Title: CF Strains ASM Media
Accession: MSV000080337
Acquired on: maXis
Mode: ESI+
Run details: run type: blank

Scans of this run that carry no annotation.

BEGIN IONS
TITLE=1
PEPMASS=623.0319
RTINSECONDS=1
185.947 4
207.955 5
227.925 4
244.927 4
269.937 7
285.947 4
289.943 12
309.947 5
310.984 4
329.961 5
331.954 10
332.945 4
351.963 5
352.029 4
353.954 6
373.967 5
393.975 8
394.961 5
413.978 10
414.046 7
414.972 5
415.972 19
416.048 5
416.973 4
455.988 20
475.995 23
477.990 24
478.988 8
480.001 4
495.996 4
540.005 82
541.006 4
557.654 4
558.020 14
602.014 8
623.034 100
END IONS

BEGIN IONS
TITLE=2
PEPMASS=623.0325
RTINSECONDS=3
125.990 6
167.997 9
185.010 5
265.939 5
267.942 6
268.979 6
269.932 6
287.956 6
289.943 5
290.925 7
297.922 5
309.956 10
311.943 6
329.952 7
331.953 18
351.960 7
352.017 6
352.938 5
353.953 6
391.972 7
393.972 24
395.969 8
401.484 6
413.977 17
415.972 14
455.989 15
457.985 7
475.993 14
477.992 36
478.994 6
540.008 92
541.006 13
542.017 7
558.019 35
602.030 6
623.033 100
END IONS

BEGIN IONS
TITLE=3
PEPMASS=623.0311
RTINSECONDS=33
170.965 6
204.972 9
209.950 6
247.928 6
248.978 8
268.855 6
269.931 6
272.930 7
274.938 8
290.001 7
291.942 7
309.950 7
331.955 17
333.947 10
347.709 6
349.971 7
351.961 11
353.960 10
354.941 7
371.981 9
391.975 6
393.968 24
395.963 8
413.976 7
415.972 18
455.992 9
457.989 6
475.995 22
477.990 45
478.983 11
540.006 100
540.103 10
541.012 15
558.018 27
559.017 10
623.034 91
END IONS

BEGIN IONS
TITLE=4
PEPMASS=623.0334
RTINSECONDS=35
125.990 5
168.005 4
185.951 5
204.974 6
246.927 6
250.909 4
274.928 5
287.943 4
289.944 6
290.923 4
291.944 5
309.949 8
329.961 5
333.957 4
351.957 6
352.949 11
353.954 11
393.969 18
395.967 5
413.979 9
414.977 4
415.973 15
416.026 4
433.987 6
455.993 20
457.977 4
475.994 18
477.989 23
478.997 7
540.006 76
541.015 17
557.706 4
558.015 26
559.011 5
602.022 8
623.031 100
END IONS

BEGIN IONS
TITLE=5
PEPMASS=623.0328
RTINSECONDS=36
103.002 7
227.921 8
247.936 11
265.944 6
270.979 9
287.944 8
288.937 11
290.942 13
291.943 7
292.918 8
312.005 7
331.952 23
332.957 7
350.942 6
351.961 11
353.955 13
371.982 8
374.024 7
391.964 7
393.969 24
413.984 26
415.975 23
455.986 21
475.993 30
477.988 60
519.990 6
538.009 12
540.005 91
540.083 14
541.011 18
542.013 8
558.021 26
559.012 8
560.035 9
619.736 6
623.034 100
END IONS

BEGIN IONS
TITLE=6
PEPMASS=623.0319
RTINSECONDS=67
125.990 6
172.221 5
188.958 8
199.102 13
227.810 5
232.915 6
246.924 7
249.008 5
288.931 5
289.945 8
291.929 6
292.921 11
309.952 7
312.919 5
329.954 8
331.954 8
333.953 6
351.963 10
391.975 6
393.969 17
395.970 5
413.973 12
415.972 18
416.962 7
455.987 24
475.994 27
477.989 39
521.791 6
529.383 5
538.012 8
540.007 100
541.008 17
558.016 31
559.029 7
602.030 6
623.033 80
END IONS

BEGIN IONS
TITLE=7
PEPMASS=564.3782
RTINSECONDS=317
123.040 29
168.983 22
190.963 20
201.003 33
206.996 34
255.155 27
284.188 27
284.815 23
297.072 23
317.068 22
322.863 14
332.913 27
334.900 25
342.142 21
353.781 20
372.945 30
378.796 20
382.126 26
386.800 24
387.120 23
400.990 18
415.967 19
442.784 23
443.256 14
465.003 22
479.766 30
549.008 16
553.957 15
561.449 32
561.557 15
564.379 100
END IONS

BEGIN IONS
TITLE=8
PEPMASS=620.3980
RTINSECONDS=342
75.946 8
105.987 10
125.985 8
164.042 9
165.939 8
184.967 7
188.007 8
209.029 7
212.909 7
245.936 10
270.978 7
288.956 8
289.940 15
290.981 8
313.957 7
330.079 7
330.964 8
331.952 19
351.957 9
353.998 7
361.797 7
365.991 9
393.970 13
394.034 9
413.979 14
415.973 8
431.446 8
455.991 15
475.986 32
477.994 18
540.005 100
541.006 21
558.019 23
559.023 10
565.223 8
613.146 7
END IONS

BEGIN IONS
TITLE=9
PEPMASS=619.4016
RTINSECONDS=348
125.995 8
152.024 8
186.968 7
211.913 7
230.928 7
268.989 7
269.935 8
289.943 11
309.947 13
311.946 8
331.961 10
332.942 7
351.960 7
353.962 14
355.008 8
370.906 8
371.966 6
373.983 7
391.970 12
393.009 7
404.005 7
410.850 6
413.967 13
415.974 16
455.984 14
475.920 8
475.990 7
477.984 27
494.025 9
506.770 6
507.669 7
540.004 100
541.014 7
558.012 41
602.027 11
619.407 13
END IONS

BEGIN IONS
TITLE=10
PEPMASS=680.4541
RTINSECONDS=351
115.031 41
135.029 57
209.149 34
243.132 34
267.048 42
280.893 43
288.223 32
291.201 34
310.871 36
328.182 51
352.730 42
382.262 27
413.016 44
414.221 34
461.895 34
468.828 48
503.967 38
511.384 35
518.941 31
529.998 27
535.541 44
556.973 27
557.874 31
561.104 50
564.976 32
567.062 38
584.948 32
584.981 32
591.857 25
622.034 100
636.047 28
639.023 29
655.449 45
667.021 40
678.183 31
678.405 39
END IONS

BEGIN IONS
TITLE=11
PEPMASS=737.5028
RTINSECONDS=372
102.943 10
172.158 10
175.128 11
176.137 10
184.071 5
185.132 6
195.956 7
261.105 7
328.146 6
420.186 5
432.136 6
433.997 12
484.843 5
489.037 8
514.848 5
544.597 5
544.718 7
555.169 7
558.133 7
563.505 6
580.908 6
593.543 7
595.016 5
598.984 7
599.502 7
605.869 5
617.511 8
618.059 7
621.280 5
644.013 39
645.003 9
646.034 7
655.008 6
697.007 6
706.427 9
737.507 100
END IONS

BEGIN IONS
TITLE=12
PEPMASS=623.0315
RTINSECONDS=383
99.994 14
128.991 8
167.014 7
188.963 7
191.958 7
208.997 7
232.919 11
288.933 13
290.930 9
291.940 7
331.956 20
333.953 11
349.965 9
351.959 9
353.950 12
378.045 8
391.977 8
393.478 7
393.967 14
394.957 7
411.991 8
413.976 21
414.970 8
415.976 14
455.983 22
475.993 19
476.997 10
477.993 41
478.988 8
488.522 8
521.685 8
540.006 100
540.997 22
552.259 7
558.021 32
623.032 88
END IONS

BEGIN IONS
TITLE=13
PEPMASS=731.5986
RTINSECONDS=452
86.096 10
86.116 14
87.046 12
113.926 15
124.999 10
140.859 10
184.074 100
185.077 11
195.008 11
203.136 7
218.151 12
240.903 8
242.154 8
248.998 8
280.854 9
290.937 9
294.123 10
315.180 8
325.225 11
326.147 8
339.888 8
398.796 7
422.827 8
508.978 9
523.467 8
545.498 9
572.516 8
590.544 10
591.563 7
594.939 8
625.484 7
634.585 9
644.018 12
655.186 7
673.652 8
725.511 11
END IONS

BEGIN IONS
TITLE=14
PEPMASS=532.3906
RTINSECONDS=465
120.057 55
140.907 40
147.109 54
172.878 48
207.105 34
210.200 50
242.136 59
257.080 36
259.124 36
259.784 30
263.197 41
268.979 39
272.836 42
284.289 46
290.971 39
299.262 49
303.237 30
309.206 42
348.896 24
357.064 41
379.752 45
383.737 35
419.323 67
420.712 36
446.178 41
511.165 21
521.459 39
532.390 100
END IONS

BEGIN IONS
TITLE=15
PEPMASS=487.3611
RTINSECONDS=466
80.946 7
97.025 10
119.023 4
120.983 9
132.053 5
142.953 6
164.917 8
184.973 9
204.027 6
208.943 6
222.895 10
224.143 9
237.126 16
267.195 7
279.975 6
302.086 5
302.707 10
312.002 14
325.193 8
341.245 5
357.162 6
420.048 6
429.261 9
437.172 5
481.754 6
482.361 5
487.361 100
END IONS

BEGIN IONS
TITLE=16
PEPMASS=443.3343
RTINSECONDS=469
115.032 5
173.030 8
175.110 5
184.073 5
211.176 7
222.041 9
237.016 5
285.907 8
292.944 5
299.210 6
311.264 8
351.172 4
385.101 6
386.198 4
396.968 5
399.233 10
400.234 9
402.281 10
443.335 100
END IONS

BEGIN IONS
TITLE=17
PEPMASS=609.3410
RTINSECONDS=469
163.028 9
184.071 9
198.861 5
198.962 5
223.881 10
233.115 6
241.215 7
243.015 9
272.971 8
293.169 6
294.146 10
296.904 7
343.190 7
345.049 7
357.143 4
381.249 10
399.181 6
404.881 9
409.264 8
433.215 6
433.302 6
443.294 6
465.025 7
492.352 8
493.010 7
534.618 11
546.408 6
584.324 9
589.902 10
606.446 6
609.341 100
END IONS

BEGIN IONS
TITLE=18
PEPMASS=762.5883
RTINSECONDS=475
68.015 10
104.126 12
120.906 8
140.152 8
163.147 6
176.995 9
184.072 100
185.077 11
185.116 9
280.307 9
326.951 7
338.149 11
341.046 6
371.828 8
405.332 7
409.223 6
415.253 8
442.369 8
467.221 12
467.389 8
488.043 10
501.093 9
507.270 7
517.195 11
533.060 7
550.126 9
551.194 8
577.509 10
621.041 10
623.506 7
661.616 9
663.648 7
677.370 7
700.473 7
725.076 8
762.589 11
END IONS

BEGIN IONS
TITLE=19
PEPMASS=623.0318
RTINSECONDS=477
115.151 11
123.995 10
125.988 10
188.005 8
201.146 10
229.914 11
244.993 9
264.267 12
278.016 10
289.940 16
290.915 8
294.969 12
309.948 10
311.956 9
331.945 14
351.956 10
376.925 8
392.030 9
393.975 16
395.959 10
407.421 8
413.974 10
414.958 13
415.976 15
417.993 9
455.987 24
458.992 9
477.990 16
479.022 11
496.001 8
540.004 100
541.014 14
558.014 37
620.421 9
621.275 8
623.032 98
END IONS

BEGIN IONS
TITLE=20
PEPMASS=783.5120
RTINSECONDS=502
124.999 10
146.981 8
153.129 7
184.073 100
185.078 18
234.973 9
249.912 8
262.047 9
283.284 9
293.094 7
378.111 7
381.944 9
407.653 11
449.350 8
497.274 10
497.323 7
520.347 9
542.495 11
543.498 13
598.026 8
605.599 7
666.486 7
667.485 13
667.639 10
667.768 8
668.480 11
683.605 9
688.645 9
689.643 13
691.261 7
721.472 8
722.534 9
725.500 8
725.560 29
727.555 7
779.521 10
END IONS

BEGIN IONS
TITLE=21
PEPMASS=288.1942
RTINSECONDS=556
83.982 11
117.051 10
118.068 9
121.066 13
130.064 17
146.060 15
147.065 12
148.067 13
163.058 9
164.118 14
173.085 14
174.062 17
175.062 81
175.102 18
176.063 14
178.073 7
182.891 14
183.903 7
186.056 100
187.058 14
188.071 12
189.077 10
270.281 6
286.186 15
288.191 71
END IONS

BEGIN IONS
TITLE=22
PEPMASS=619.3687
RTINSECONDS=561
104.005 16
167.966 11
167.997 13
209.877 13
248.919 11
249.971 13
264.265 29
266.987 15
284.815 12
285.819 15
290.919 12
299.010 12
328.293 12
331.954 18
332.943 13
335.944 12
353.955 12
372.995 13
383.082 11
391.973 11
393.970 15
413.976 18
415.976 11
432.007 14
455.992 18
476.004 18
477.990 38
490.316 12
539.768 13
539.948 11
540.007 100
540.065 23
554.573 12
558.019 48
605.178 11
617.381 12
END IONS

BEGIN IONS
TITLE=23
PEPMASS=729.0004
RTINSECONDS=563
55.960 10
86.095 12
116.074 11
125.836 12
136.108 11
157.123 10
171.103 11
175.130 41
177.114 10
183.211 10
184.072 100
186.120 10
196.845 10
215.143 10
229.101 11
244.156 11
273.191 13
291.218 10
331.214 12
342.770 10
349.248 11
353.268 11
389.248 14
478.317 12
481.317 10
551.512 10
589.521 40
590.526 28
591.538 14
592.545 13
633.600 11
661.469 11
711.597 10
725.542 17
726.496 22
726.554 17
END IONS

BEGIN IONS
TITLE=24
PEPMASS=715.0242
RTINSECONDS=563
45.936 5
79.061 4
101.092 5
117.089 17
159.140 5
165.006 5
175.132 6
175.160 5
177.114 6
184.073 35
200.121 6
206.133 4
208.001 5
215.136 6
233.175 13
234.175 4
239.233 5
262.198 6
273.184 5
282.280 5
291.220 9
313.273 6
325.267 5
358.304 5
389.252 4
407.288 5
468.430 5
484.352 6
523.398 4
573.476 5
575.503 59
576.511 19
577.518 100
578.523 19
621.418 11
681.340 6
END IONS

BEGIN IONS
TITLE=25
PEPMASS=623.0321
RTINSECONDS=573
95.088 11
214.994 9
226.853 8
235.219 8
252.266 8
264.267 31
265.277 20
282.274 11
287.950 8
289.944 10
333.951 12
338.339 12
352.016 8
371.970 16
391.978 11
393.967 12
407.143 8
413.980 13
415.972 15
455.992 20
475.986 16
477.991 28
478.977 11
495.993 9
519.354 9
540.008 75
541.011 15
558.018 30
558.090 14
559.018 10
559.053 8
605.626 8
616.502 8
620.606 8
621.395 9
623.030 100
END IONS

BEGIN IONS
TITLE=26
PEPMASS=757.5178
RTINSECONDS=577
83.086 4
87.042 4
99.077 4
117.089 13
124.997 4
157.100 3
175.133 11
176.140 5
184.072 100
185.076 5
186.125 9
229.137 4
233.176 7
244.168 9
273.181 5
291.215 8
302.703 5
313.199 8
316.278 4
347.782 5
387.245 4
424.712 4
506.196 5
559.941 5
574.485 3
588.578 4
640.481 4
656.513 4
661.222 4
661.619 6
697.471 4
698.472 4
715.468 3
753.766 4
754.517 5
755.526 5
END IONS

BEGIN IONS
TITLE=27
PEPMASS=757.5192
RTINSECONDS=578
117.091 10
118.092 4
157.100 4
160.107 3
173.116 6
175.130 5
184.073 100
185.075 9
186.121 7
215.147 7
233.174 11
242.287 4
251.182 4
255.148 4
261.976 4
285.248 4
291.224 3
295.118 4
302.703 5
349.252 3
350.259 4
386.236 4
389.255 4
468.743 4
515.510 3
517.525 4
544.615 4
615.540 4
661.524 3
662.605 5
737.497 3
754.543 5
755.044 6
755.421 4
755.530 6
757.529 6
END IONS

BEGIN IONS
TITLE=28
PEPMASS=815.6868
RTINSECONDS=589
88.047 5
97.030 5
124.995 5
146.978 5
184.073 100
185.076 13
186.077 4
239.113 5
252.268 9
253.269 5
262.043 5
264.271 28
283.990 8
313.192 4
358.206 4
370.359 5
401.272 5
551.529 4
577.522 6
578.499 5
604.585 4
604.673 5
616.594 18
617.602 10
618.637 5
619.654 5
620.332 5
634.609 7
636.703 4
644.537 5
664.641 5
672.639 7
685.538 4
711.384 4
797.672 6
798.694 4
END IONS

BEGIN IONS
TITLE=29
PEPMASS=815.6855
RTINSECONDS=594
108.101 8
111.117 7
113.057 8
121.101 9
124.998 7
164.009 12
184.073 100
185.076 20
208.004 10
212.242 7
223.821 6
229.772 7
244.162 6
247.253 7
252.266 6
253.269 7
264.269 27
265.271 16
338.298 7
376.196 7
390.247 6
414.654 6
461.281 6
490.364 7
540.166 6
616.597 17
617.598 14
618.622 13
629.556 11
633.578 6
634.613 9
635.619 8
673.624 7
796.656 9
797.673 7
815.690 6
END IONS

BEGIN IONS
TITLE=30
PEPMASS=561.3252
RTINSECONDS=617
95.090 10
137.135 7
159.895 8
184.883 12
190.896 8
203.099 7
225.248 8
239.125 9
267.272 6
281.296 19
282.120 7
282.279 100
282.322 11
283.276 9
283.310 8
285.244 9
299.266 8
299.305 35
304.806 7
309.327 12
310.309 77
311.313 7
327.334 23
399.227 9
457.292 8
475.307 8
476.357 9
505.306 7
516.342 9
547.545 7
557.108 7
558.446 7
558.537 6
559.387 18
559.520 29
561.324 29
END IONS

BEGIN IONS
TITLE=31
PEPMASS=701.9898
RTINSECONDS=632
99.079 18
115.076 9
117.095 9
139.069 8
145.083 9
157.122 18
182.099 7
184.072 21
185.118 9
206.135 17
207.150 8
215.160 15
229.143 8
233.175 8
235.155 11
244.165 10
251.180 10
261.169 10
282.267 9
313.270 9
315.201 7
344.237 9
354.237 10
365.212 10
389.286 8
487.334 11
530.919 7
560.509 9
563.503 100
563.606 8
564.503 45
565.516 9
603.553 8
605.548 17
649.402 8
699.503 9
END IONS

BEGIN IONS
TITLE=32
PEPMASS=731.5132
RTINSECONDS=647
99.077 8
101.094 11
115.070 11
125.001 10
140.956 9
157.122 15
157.155 12
158.143 9
159.135 9
169.194 9
177.119 26
184.071 100
185.205 10
203.129 15
203.178 11
206.138 22
215.164 25
216.156 10
337.276 9
352.790 10
371.239 9
377.207 9
395.290 9
589.522 35
590.533 17
591.529 33
592.567 10
593.527 9
599.256 8
621.413 9
644.795 8
650.999 9
671.795 10
681.407 8
687.442 9
701.510 12
END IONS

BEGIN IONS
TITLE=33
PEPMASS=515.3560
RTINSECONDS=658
79.049 14
102.090 13
135.967 11
159.964 8
161.039 9
177.128 9
186.886 9
207.111 9
213.900 16
256.262 36
264.958 9
269.889 10
271.983 9
301.815 9
302.285 8
305.772 10
308.832 14
318.787 10
336.816 11
343.124 10
348.336 9
365.147 11
381.804 8
403.306 8
408.782 8
411.277 8
426.805 8
427.261 12
469.302 9
469.360 9
470.312 9
484.436 10
496.507 9
512.487 11
513.401 13
515.357 100
END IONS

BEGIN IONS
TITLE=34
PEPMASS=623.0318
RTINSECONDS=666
66.988 15
87.044 13
125.988 16
187.024 18
191.961 16
236.235 13
246.927 17
247.930 14
247.954 13
262.251 15
264.265 35
265.272 13
282.286 14
289.988 14
294.309 14
309.940 16
331.956 14
333.960 31
341.362 19
352.939 14
358.360 14
367.083 14
381.311 14
393.971 25
415.970 43
455.983 35
457.969 15
476.001 21
490.461 14
540.008 75
541.002 18
558.013 46
619.364 19
620.373 21
621.366 15
623.031 100
END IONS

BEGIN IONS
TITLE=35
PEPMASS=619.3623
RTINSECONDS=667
149.901 31
180.971 24
224.136 27
253.203 36
255.228 23
264.262 39
265.264 27
282.281 22
286.935 25
288.922 29
288.946 25
333.956 23
336.983 22
349.966 25
353.958 22
368.982 26
393.968 39
394.942 23
414.990 22
415.229 23
415.973 29
436.011 22
476.991 25
477.975 23
478.983 24
489.506 29
494.002 23
496.006 25
540.008 62
558.008 77
559.053 30
559.377 26
595.417 23
616.580 36
617.410 23
619.366 100
END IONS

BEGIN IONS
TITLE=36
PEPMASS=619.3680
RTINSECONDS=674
135.118 23
158.960 44
187.039 22
190.996 30
204.977 23
227.915 24
248.973 22
252.268 38
265.272 22
266.926 22
269.925 25
273.090 24
280.271 32
291.940 24
321.006 24
331.953 29
346.299 25
414.012 24
450.755 22
455.995 25
457.975 33
475.993 79
477.982 46
478.974 27
519.405 25
540.009 65
540.997 23
559.049 36
559.519 24
573.358 38
615.591 27
616.584 25
617.389 25
617.431 25
617.558 24
619.369 100
END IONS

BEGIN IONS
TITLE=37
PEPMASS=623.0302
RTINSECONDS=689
177.117 17
203.964 21
208.960 22
228.984 18
239.845 19
255.079 16
262.250 16
264.267 38
282.291 20
288.983 19
304.962 17
310.983 25
350.915 19
352.029 24
353.937 16
354.929 18
358.944 22
387.981 16
396.991 16
413.980 22
416.952 17
433.976 23
455.978 23
457.975 26
476.000 43
476.987 18
477.984 17
540.005 100
542.997 17
558.017 24
573.361 32
619.364 31
619.442 19
620.357 57
621.400 17
623.039 90
END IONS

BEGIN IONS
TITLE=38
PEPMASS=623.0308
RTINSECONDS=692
123.937 33
167.999 25
175.136 26
198.065 23
206.973 31
222.954 27
228.975 30
253.222 29
262.250 23
264.270 41
265.265 22
274.935 25
288.929 23
309.275 23
319.209 24
331.210 26
351.955 36
368.204 26
387.237 24
404.344 27
413.974 35
447.274 24
474.962 30
476.058 32
477.987 33
478.999 42
536.356 23
540.005 69
553.221 23
558.019 70
619.365 36
619.601 30
620.366 44
620.710 23
621.367 38
623.034 100
END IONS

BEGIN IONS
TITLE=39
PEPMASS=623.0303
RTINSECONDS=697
175.130 31
177.117 20
208.098 22
216.916 24
248.971 25
262.256 38
265.274 22
269.934 23
270.984 21
293.863 23
340.360 21
345.233 23
371.403 24
384.437 33
391.981 20
413.977 37
416.966 25
477.065 31
477.996 36
478.990 22
496.019 25
498.990 25
534.025 21
536.692 22
540.001 58
548.910 21
558.009 38
559.025 23
573.369 30
601.950 26
602.013 21
619.358 34
620.365 43
620.466 20
621.522 24
623.030 100
END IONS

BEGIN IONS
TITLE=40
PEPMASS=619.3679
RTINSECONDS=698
144.117 18
175.137 14
191.131 19
203.990 14
223.875 13
233.992 13
245.930 13
247.925 15
264.265 22
280.171 15
287.189 13
291.936 14
352.026 16
379.748 18
394.015 19
397.978 18
415.970 27
416.955 17
435.983 14
454.984 17
455.981 41
457.966 15
475.989 15
476.991 13
477.981 41
493.005 15
505.258 17
517.820 13
540.003 100
558.017 30
573.110 13
573.354 15
574.381 13
608.989 13
617.278 14
619.369 47
END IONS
